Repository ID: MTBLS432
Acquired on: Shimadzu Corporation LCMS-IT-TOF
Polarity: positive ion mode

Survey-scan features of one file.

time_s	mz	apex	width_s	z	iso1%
573	131.260	1.6e5	5	-	-
573	149.060	5.9e4	5	-	-
573	92.040	4.9e4	4	-	-
574	141.062	6.0e4	7	-	-
574	128.070	4.0e4	8	-	-
575	82.923	1.8e5	9	-	-
577	194.073	2.1e5	6	-	-
577	154.990	1.6e5	10	-	-
577	155.547	3.0e4	10	-	-
578	181.121	5.4e4	5	-	-
578	177.051	4.2e4	8	-	-
579	127.038	8.0e4	8	-	-
579	90.499	2.3e4	6	-	-
579	83.428	2.3e4	27	-	-
580	132.542	2.1e5	6	-	-
580	182.985	1.1e5	10	-	-
580	121.535	8.9e4	3	-	-
580	119.024	7.3e4	12	-	-
580	111.729	2.8e4	11	-	-
581	99.007	2.0e5	14	-	-
581	91.519	5.1e4	9	-	-
581	121.321	4.8e4	24	-	-
581	163.130	4.6e4	10	-	-
581	123.544	2.6e4	7	-	-
582	113.047	1.8e5	12	-	-
582	162.053	1.3e5	7	-	-
583	130.082	1.8e5	15	-	-
583	102.435	1.0e5	15	-	-
583	186.103	4.8e4	9	-	-
584	120.022	1.3e5	13	-	-
584	83.512	2.6e4	10	-	-
585	149.022	5.1e4	10	-	-
585	164.044	3.3e4	10	-	-
586	145.044	1.5e5	14	-	-
586	171.058	1.2e5	6	-	-
586	199.073	2.5e4	5	-	-
587	74.055	8.9e4	5	-	-
588	186.112	1.9e5	6	-	-
588	121.484	2.3e4	14	-	-
588	61.213	2.0e4	15	-	-
589	83.392	9.9e4	9	-	-
589	130.086	7.1e4	10	-	-
590	102.532	1.9e5	4	-	-
590	121.535	5.9e4	6	-	-
590	188.127	3.0e4	7	-	-
591	132.098	8.6e4	8	-	-
591	132.537	6.1e4	9	-	-
591	198.112	4.5e4	5	-	-
592	160.575	1.4e5	5	-	-
592	170.082	3.6e4	13	-	-
593	160.093	1.1e5	9	-	-
593	110.520	9.9e4	14	-	-
593	176.550	7.8e4	5	-	-
594	82.869	8.4e4	6	-	-
594	143.038	8.2e4	6	-	-
594	73.528	7.9e4	12	-	-
594	70.506	7.6e4	10	-	-
594	118.520	4.3e4	11	-	-
595	102.529	7.8e4	4	-	-
596	116.104	1.1e5	4	-	-
596	61.186	2.4e4	22	-	-
597	144.072	1.1e5	8	-	-
597	161.077	9.1e4	10	-	-
598	160.096	2.0e5	4	-	-
598	156.072	5.8e4	5	-	-
599	174.111	2.1e5	23	-	-
599	175.570	1.8e5	4	-	-
601	130.076	1.7e5	15	-	-
601	104.546	6.6e4	14	-	-
601	129.058	6.0e4	12	-	-
601	167.013	5.3e4	12	-	-
601	114.556	5.1e4	9	-	-
601	171.147	3.3e4	6	-	-
602	143.041	1.6e5	6	-	-
602	154.986	1.1e5	9	-	-
602	94.542	8.1e4	15	-	-
603	146.075	2.0e5	9	-	-
603	109.517	6.4e4	16	-	-
603	141.553	6.3e4	5	-	-
605	193.157	2.1e5	4	-	-
605	160.094	1.6e5	12	-	-
605	102.177	8.7e4	8	-	-
605	116.103	5.6e4	6	-	-
606	73.527	1.1e5	9	-	-
606	64.014	4.0e4	6	-	-
606	70.509	3.6e4	10	-	-
608	102.530	1.9e5	7	-	-
608	194.081	1.1e5	4	-	-
609	139.050	1.0e5	9	-	-
609	81.043	2.8e4	12	-	-
609	111.729	2.1e4	9	-	-
611	164.043	7.8e4	18	-	-
611	160.049	3.6e4	5	-	-
612	128.064	6.3e4	11	-	-
612	171.147	5.1e4	6	-	-
613	140.021	1.8e5	8	-	-
613	150.059	2.0e4	9	-	-
614	130.085	1.2e5	4	-	-
615	132.536	2.2e5	5	-	-
615	116.066	4.3e4	21	-	-
